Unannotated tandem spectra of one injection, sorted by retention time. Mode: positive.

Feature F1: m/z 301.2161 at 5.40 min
```
> 69.0705 197
> 81.0705 213
> 93.0704 155
> 95.0860 244
> 105.0702 158
> 107.0859 174
> 109.1015 195
> 119.0859 173
> 121.0651 681
> 121.1016 193
> 123.1171 149
> 131.0860 233
> 133.1015 133
> 135.0806 154
> 135.1171 116
> 137.0963 236
> 145.1012 258
> 147.0805 159
> 157.1015 108
> 159.1170 183
> 161.0961 126
> 171.1169 131
> 173.1326 111
> 185.1328 133
> 189.1270 111
> 191.1432 139
> 199.1487 158
> 201.1640 171
> 203.1441 130
> 227.1431 999
> 243.1751 207
> 245.1539 271
> 255.2101 170
> 265.1949 415
> 283.2058 557
> 301.2161 587
```

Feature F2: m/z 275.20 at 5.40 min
```
> 55.0550 151
> 67.0549 206
> 69.0706 152
> 79.0548 121
> 81.0704 272
> 83.0861 174
> 91.0547 464
> 93.0704 194
> 95.0861 208
> 97.1015 58
> 105.0703 724
> 107.0498 49
> 107.0860 170
> 109.0652 46
> 109.1016 102
> 117.0701 95
> 119.0858 440
> 121.1015 134
> 131.0857 245
> 133.1014 999
> 134.1046 67
> 135.1169 98
> 145.1013 257
> 147.1169 492
> 149.0962 65
> 157.1015 62
> 159.1168 162
> 161.1324 106
> 163.1118 43
> 169.1011 45
> 171.1167 45
> 173.1326 70
> 183.1175 45
> 239.1789 55
> 257.1902 110
> 275.2007 715
```

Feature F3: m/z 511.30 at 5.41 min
```
> 112.0374 170
> 308.1620 164
> 309.1656 75
> 326.1730 353
> 327.1764 155
> 351.2045 74
> 352.2080 34
> 397.2103 999
> 398.2137 564
> 399.2163 56
> 511.2953 277
```

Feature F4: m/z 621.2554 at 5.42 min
```
> 55.0550 31
> 57.0707 999
> 83.0497 154
> 151.0391 31
> 167.0341 47
> 193.0499 32
> 207.0655 48
> 217.0500 45
> 219.0651 38
> 225.0395 141
> 233.0811 122
> 235.0603 337
> 261.0759 84
```

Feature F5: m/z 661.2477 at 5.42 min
```
> 57.0707 423
> 141.0160 999
> 179.0339 55
> 181.0491 82
> 227.0681 62
> 233.0815 95
> 235.0602 60
> 255.0631 69
> 261.0758 80
> 273.0733 105
> 283.0580 303
> 300.0607 50
> 301.0686 764
> 302.0721 59
> 371.1096 71
> 401.0843 96
> 417.1169 62
> 489.1346 57
```

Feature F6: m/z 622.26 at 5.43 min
```
> 55.0186 32
> 55.0550 30
> 57.0707 999
> 58.0740 64
> 83.0498 154
> 101.0238 32
> 167.0340 44
> 207.0654 50
> 217.0495 37
> 219.0655 35
> 225.0395 128
> 233.0811 113
> 235.0603 308
> 236.0636 60
> 261.0759 73
```

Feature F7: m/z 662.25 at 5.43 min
```
> 57.0707 529
> 101.0236 33
> 141.0160 999
> 142.0192 59
> 179.0342 44
> 181.0495 70
> 227.0690 60
> 231.0265 33
> 233.0813 86
> 235.0607 75
> 255.0624 83
> 256.0681 33
> 261.0756 75
> 273.0734 95
> 283.0579 284
> 284.0617 71
> 300.0612 39
> 301.0685 670
> 302.0720 170
> 329.0629 31
> 371.1105 55
> 389.1203 30
> 401.0851 86
> 417.1172 40
> 419.0949 38
> 489.1368 34
```

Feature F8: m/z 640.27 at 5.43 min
```
> 55.0187 31
> 57.0707 999
> 58.0740 55
> 71.0499 50
> 83.0497 148
> 167.0342 51
> 217.0502 47
> 225.0392 104
> 233.0811 119
> 235.0603 269
> 236.0637 67
> 261.0761 98
```

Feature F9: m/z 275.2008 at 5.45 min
```
> 55.0549 210
> 57.0342 82
> 67.0548 392
> 69.0705 282
> 79.0547 559
> 81.0704 551
> 83.0860 204
> 91.0546 502
> 93.0703 999
> 95.0859 477
> 97.1015 95
> 105.0702 619
> 106.0734 79
> 107.0858 651
> 109.1015 202
> 117.0701 102
> 119.0857 629
> 120.0890 94
> 121.1013 646
> 131.0856 204
> 133.1012 680
> 134.1046 114
> 135.1168 630
> 145.1011 233
> 147.1168 627
> 148.1201 128
> 149.0961 78
> 149.1325 267
> 157.1012 71
> 159.1167 231
> 161.1324 216
> 173.1326 119
> 185.1324 83
> 219.1741 82
> 257.1898 63
> 275.2003 446
```

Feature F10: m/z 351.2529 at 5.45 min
```
> 55.0550 165
> 57.0342 157
> 57.0706 149
> 67.0549 431
> 69.0705 251
> 71.0861 999
> 79.0548 422
> 81.0704 616
> 83.0496 100
> 83.0860 169
> 91.0547 251
> 93.0703 671
> 95.0497 85
> 95.0859 470
> 97.0652 117
> 97.1017 78
> 99.0808 545
> 105.0702 205
> 107.0496 109
> 107.0858 381
> 109.0648 72
> 109.1015 229
> 119.0858 259
> 121.1014 305
> 131.0855 71
> 133.1013 239
> 135.1168 332
> 137.0961 71
> 147.1168 136
> 149.1324 108
> 151.1117 350
> 161.1324 221
> 163.1115 109
> 175.1478 68
> 179.1430 633
> 277.2148 92
```

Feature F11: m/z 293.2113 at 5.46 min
```
> 55.0550 95
> 57.0342 217
> 67.0549 230
> 69.0705 181
> 79.0548 211
> 81.0704 508
> 83.0860 166
> 85.0652 88
> 91.0546 200
> 93.0703 333
> 95.0496 88
> 95.0859 315
> 97.1014 70
> 105.0702 230
> 107.0857 229
> 109.0650 148
> 109.1015 163
> 117.0702 90
> 119.0856 281
> 121.1013 206
> 123.0805 83
> 131.0859 149
> 133.1012 190
> 135.1169 135
> 137.0961 111
> 145.1013 185
> 147.1166 129
> 149.0963 98
> 151.1118 78
> 159.1172 99
> 161.1324 71
> 163.1117 68
> 219.1742 999
> 220.1779 117
> 275.1999 148
> 293.2091 88
```

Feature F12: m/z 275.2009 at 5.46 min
```
> 55.0550 179
> 57.0342 166
> 67.0548 290
> 69.0704 226
> 79.0547 197
> 81.0704 417
> 83.0860 176
> 91.0547 590
> 93.0703 298
> 95.0859 331
> 105.0702 823
> 107.0858 306
> 109.0652 100
> 109.1015 140
> 117.0701 169
> 119.0857 878
> 121.1013 238
> 131.0856 261
> 133.1012 999
> 134.1044 65
> 135.0806 68
> 135.1170 108
> 145.1011 282
> 147.1168 781
> 148.1202 74
> 149.0963 122
> 157.1012 74
> 159.1168 294
> 161.1326 215
> 163.1116 68
> 173.1327 141
> 185.1323 72
> 203.1432 95
> 219.1741 437
> 257.1904 90
> 275.2003 900
```

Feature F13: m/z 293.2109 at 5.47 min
```
> 55.0549 180
> 57.0342 289
> 67.0548 330
> 69.0705 193
> 79.0547 227
> 81.0704 589
> 83.0859 151
> 85.0652 76
> 91.0546 230
> 93.0702 380
> 95.0494 137
> 95.0859 399
> 97.0652 92
> 97.1015 100
> 105.0701 242
> 107.0858 311
> 109.0650 185
> 109.1014 184
> 117.0701 100
> 119.0857 294
> 121.1013 233
> 123.0805 136
> 131.0856 181
> 133.1012 267
> 135.1167 148
> 137.0961 129
> 145.1011 142
> 147.1169 143
> 149.0961 115
> 151.1118 79
> 159.1167 108
> 163.1116 88
> 219.1742 999
> 220.1775 318
> 275.2001 137
> 293.2104 82
```

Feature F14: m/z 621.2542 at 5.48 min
```
> 57.0706 999
> 83.0496 179
> 151.0392 33
> 167.0339 44
> 193.0493 46
> 205.0865 33
> 207.0648 54
> 217.0496 53
> 225.0394 127
> 233.0810 104
> 235.0599 347
> 236.0635 30
> 261.0757 100
> 279.0863 30
```

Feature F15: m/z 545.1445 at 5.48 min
```
> 414.0721 94
> 415.0803 60
> 426.0726 43
> 427.0810 313
> 428.0873 87
> 429.0988 230
> 430.1010 45
> 438.0725 37
> 441.0988 145
> 442.1034 57
> 444.0830 116
> 445.0914 290
> 446.0958 57
> 453.0963 84
> 455.0748 85
> 456.0829 206
> 457.0868 50
> 459.1074 999
> 460.1119 256
> 470.0989 194
> 471.1072 459
> 472.0780 70
> 487.1018 638
> 488.1057 112
> 502.1258 82
> 545.1445 117
```

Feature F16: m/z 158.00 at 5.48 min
```
> 55.9351 117
> 74.9381 177
> 76.9335 108
> 78.9975 189
> 92.9485 51
> 94.9440 31
> 97.0080 311
> 102.0917 66
> 106.9922 974
> 115.9643 460
> 117.9597 350
> 125.0026 999
> 128.9508 131
> 133.9747 69
> 135.9454 64
> 135.9701 55
> 146.9612 36
```

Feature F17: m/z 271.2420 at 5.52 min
```
> 55.0549 76
> 57.0705 80
> 67.0548 81
> 69.0705 211
> 81.0703 409
> 83.0860 128
> 93.0701 142
> 95.0858 497
> 97.1015 58
> 105.0700 192
> 107.0857 334
> 109.1013 431
> 119.0855 309
> 121.1012 372
> 123.1168 247
> 131.0855 112
> 133.1010 258
> 135.1167 242
> 137.1322 88
> 145.1010 233
> 147.1166 333
> 149.1322 257
> 159.1166 293
> 161.1323 276
> 163.1479 156
> 173.1322 280
> 175.1481 215
> 177.1633 92
> 187.1479 282
> 189.1635 179
> 201.1635 339
> 215.1792 364
> 216.1819 51
> 228.1870 48
> 229.1947 127
> 271.2415 999
```

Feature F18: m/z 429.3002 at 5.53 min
```
> 81.0705 265
> 93.0705 236
> 95.0859 431
> 105.0704 245
> 107.0858 597
> 109.1015 326
> 119.0858 383
> 121.1012 535
> 123.1170 194
> 133.1011 937
> 135.0805 999
> 135.1167 426
> 137.0961 214
> 145.1013 292
> 147.1168 572
> 149.0963 300
> 149.1324 219
> 151.1116 207
> 159.1170 381
> 161.0961 445
> 161.1328 308
> 173.1324 368
> 175.1119 420
> 175.1477 282
> 177.1275 292
> 187.1484 230
> 189.1276 222
> 189.1641 196
> 193.1220 216
> 199.1480 229
> 201.1269 228
> 201.1634 213
> 203.1431 707
> 215.1433 284
> 217.1582 363
> 229.1583 274
```

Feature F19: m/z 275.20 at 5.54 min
```
> 55.0186 52
> 55.0549 277
> 67.0548 469
> 69.0704 181
> 71.0497 67
> 79.0547 442
> 81.0704 318
> 83.0860 138
> 91.0546 339
> 93.0703 380
> 95.0859 237
> 97.1015 107
> 105.0702 599
> 107.0495 205
> 107.0858 566
> 109.1014 338
> 117.0701 128
> 119.0857 591
> 121.1012 227
> 123.1170 87
> 125.0961 115
> 131.0855 221
> 133.1012 665
> 135.0807 118
> 135.1167 84
> 145.1012 271
> 147.1167 521
> 149.0960 999
> 150.0997 69
> 159.1168 196
> 161.1323 164
> 163.1115 53
> 173.1324 110
> 229.1946 120
> 257.1896 144
> 275.2002 606
```

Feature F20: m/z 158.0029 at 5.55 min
```
> 55.9351 98
> 74.9381 206
> 76.9335 120
> 78.9975 178
> 92.9485 61
> 94.9439 42
> 97.0080 294
> 102.0917 61
> 106.9922 940
> 115.9643 549
> 116.9608 32
> 117.9597 405
> 125.0026 999
> 128.9508 134
> 133.9746 83
> 135.9453 68
> 135.9700 67
> 146.9612 35
```

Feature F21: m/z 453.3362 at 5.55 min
```
> 55.0549 250
> 64.0850 734
> 69.0706 369
> 81.0704 522
> 83.0861 254
> 93.0703 385
> 95.0860 653
> 105.0703 285
> 107.0857 736
> 109.1014 890
> 119.0854 680
> 121.1012 928
> 123.1168 450
> 133.1012 999
> 135.1169 687
> 137.0966 254
> 145.1011 467
> 147.1169 574
> 149.0963 215
> 149.1323 370
> 157.1011 339
> 159.1167 625
> 161.1323 437
> 171.1165 394
> 173.1323 583
> 175.1484 309
> 177.1277 199
> 185.1323 344
> 187.1483 326
> 189.1637 219
> 199.1478 315
> 201.1630 395
> 213.1642 214
> 227.1793 215
> 283.2063 406
> 453.3397 211
```

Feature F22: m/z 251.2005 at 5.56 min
```
> 55.0549 117
> 67.0548 646
> 69.0705 307
> 79.0547 165
> 81.0703 999
> 82.0736 50
> 83.0860 179
> 91.0546 120
> 93.0702 291
> 95.0859 943
> 97.0651 61
> 97.1015 86
> 105.0702 84
> 107.0858 305
> 109.1014 665
> 111.0807 72
> 119.0857 140
> 121.1013 589
> 123.1169 318
> 131.0854 121
> 133.1012 325
> 135.1168 490
> 137.0962 74
> 137.1321 60
> 145.1010 132
> 147.1166 87
> 149.1324 192
> 151.1116 48
> 159.1166 111
> 163.1118 47
> 173.1323 82
> 187.1481 49
> 205.1947 71
> 215.1793 221
> 233.1898 117
> 251.2004 110
```

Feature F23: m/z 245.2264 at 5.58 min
```
> 55.0549 61
> 57.0706 72
> 67.0548 89
> 69.0705 216
> 81.0704 303
> 83.0860 139
> 93.0703 154
> 95.0859 462
> 97.1015 71
> 105.0702 128
> 107.0858 338
> 109.1014 999
> 110.1046 69
> 119.0857 237
> 121.0649 37
> 121.1013 371
> 123.1170 543
> 124.1201 36
> 133.1012 162
> 135.1168 410
> 137.1324 202
> 145.1013 39
> 147.1168 234
> 149.1325 247
> 151.1481 35
> 161.1324 313
> 163.1480 415
> 164.1515 40
> 175.1481 355
> 176.1516 44
> 187.1474 35
> 189.1638 335
> 202.1698 34
> 203.1793 160
> 227.1799 40
> 245.2263 755
```

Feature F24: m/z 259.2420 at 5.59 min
```
> 55.0549 118
> 57.0706 114
> 67.0549 122
> 69.0705 364
> 71.0862 63
> 81.0704 635
> 83.0861 253
> 93.0703 236
> 95.0859 999
> 97.1015 188
> 105.0703 213
> 107.0859 575
> 109.1015 779
> 110.1049 50
> 111.1171 70
> 119.0857 392
> 121.1014 585
> 123.1170 562
> 133.1013 318
> 135.1169 555
> 137.1325 384
> 147.1168 352
> 149.1325 473
> 150.1363 44
> 151.1478 76
> 161.1325 371
> 163.1482 448
> 175.1481 638
> 176.1516 82
> 177.1638 358
> 189.1638 409
> 190.1674 53
> 203.1795 552
> 204.1831 76
> 217.1948 129
> 259.2420 759
```

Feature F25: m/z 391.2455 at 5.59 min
```
> 57.0706 133
> 71.0861 138
> 149.0233 999
> 150.0268 62
> 391.2452 856
```

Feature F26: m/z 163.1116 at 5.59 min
```
> 55.0550 57
> 69.0341 303
> 69.0704 152
> 72.9377 59
> 79.0547 86
> 81.0703 248
> 83.0860 44
> 84.9601 179
> 91.0546 54
> 93.0703 416
> 95.0858 86
> 105.0702 127
> 106.0736 29
> 107.0494 107
> 107.0858 729
> 108.0889 32
> 113.9639 189
> 117.0702 58
> 119.0856 94
> 120.0884 34
> 121.0649 707
> 121.1013 411
> 121.9576 43
> 122.0682 43
> 122.1041 30
> 130.0778 44
> 131.9741 35
> 135.0804 44
> 135.1168 230
> 145.1011 818
> 146.1045 58
> 163.1116 999
```

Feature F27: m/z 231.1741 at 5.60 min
```
> 69.0704 92
> 81.0704 181
> 93.0703 132
> 95.0859 253
> 97.0650 64
> 105.0702 177
> 107.0858 245
> 109.0650 128
> 109.1014 177
> 111.0806 72
> 119.0857 233
> 121.0649 89
> 121.1014 340
> 123.0807 104
> 123.1171 75
> 131.0856 78
> 133.1012 229
> 135.0805 89
> 135.1167 94
> 143.0855 88
> 145.1011 196
> 147.0803 68
> 147.1168 343
> 157.1011 212
> 159.1168 100
> 161.0961 152
> 161.1325 145
> 171.1167 187
> 173.1326 191
> 175.1117 316
> 187.1482 151
> 189.1273 127
> 189.1638 134
> 203.1794 149
> 213.1637 451
> 231.1742 999
```

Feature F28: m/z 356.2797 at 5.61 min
```
> 55.0186 183
> 55.0550 339
> 56.0501 112
> 57.0706 274
> 58.0294 112
> 60.0451 160
> 67.0549 685
> 69.0705 617
> 71.0861 150
> 72.0450 747
> 73.0290 228
> 74.0606 502
> 79.0548 285
> 81.0704 999
> 83.0496 133
> 83.0860 560
> 84.0449 103
> 86.0604 188
> 88.0398 485
> 90.0555 275
> 91.0547 145
> 93.0702 472
> 95.0859 949
> 97.0652 118
> 97.1016 365
> 102.0553 423
> 105.0701 145
> 107.0857 354
> 109.1015 473
> 119.0860 204
> 121.1014 381
> 123.1173 198
> 133.1014 219
> 135.1169 195
> 147.1168 110
> 278.2475 104
```

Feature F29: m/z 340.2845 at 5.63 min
```
> 55.0549 120
> 67.0548 175
> 69.0705 360
> 71.0496 127
> 81.0703 429
> 83.0859 153
> 85.0653 149
> 93.0702 391
> 95.0858 999
> 97.0649 162
> 105.0700 194
> 107.0857 585
> 109.1014 430
> 119.0855 371
> 121.1012 504
> 123.1168 480
> 133.1011 412
> 135.1167 580
> 137.1326 126
> 145.1009 206
> 147.1166 460
> 149.1323 196
> 151.1121 135
> 159.1168 219
> 161.1320 233
> 163.1480 315
> 165.1273 211
> 171.1160 166
> 173.1325 160
> 175.1481 133
> 185.1322 144
> 187.1478 148
> 189.1634 186
> 213.1633 147
> 229.1947 135
> 269.2253 121
```

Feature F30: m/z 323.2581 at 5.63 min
```
> 69.0705 244
> 81.0704 999
> 83.0496 129
> 83.0861 163
> 93.0704 253
> 95.0859 637
> 97.0652 169
> 105.0701 181
> 107.0858 446
> 109.1015 543
> 111.0807 116
> 119.0857 202
> 121.1013 481
> 123.1170 396
> 133.1012 236
> 135.1169 364
> 137.1325 697
> 145.1013 146
> 147.1168 309
> 149.1324 341
> 159.1172 158
> 161.1324 197
> 163.1481 519
> 173.1322 150
> 175.1479 150
> 177.1634 116
> 187.1479 128
> 189.1635 208
> 191.1794 397
> 203.1794 268
> 229.1949 183
> 243.2108 114
> 269.2262 159
> 287.2371 140
> 305.2472 623
> 323.2584 213
```

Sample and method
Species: Euphorbiaceae
MS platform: Q-Exactive Plus
Preparation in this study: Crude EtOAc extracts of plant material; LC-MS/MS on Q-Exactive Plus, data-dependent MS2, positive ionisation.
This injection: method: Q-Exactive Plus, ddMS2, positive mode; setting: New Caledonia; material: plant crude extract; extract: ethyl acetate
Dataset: New Caledonian Euphorbiaceae part2
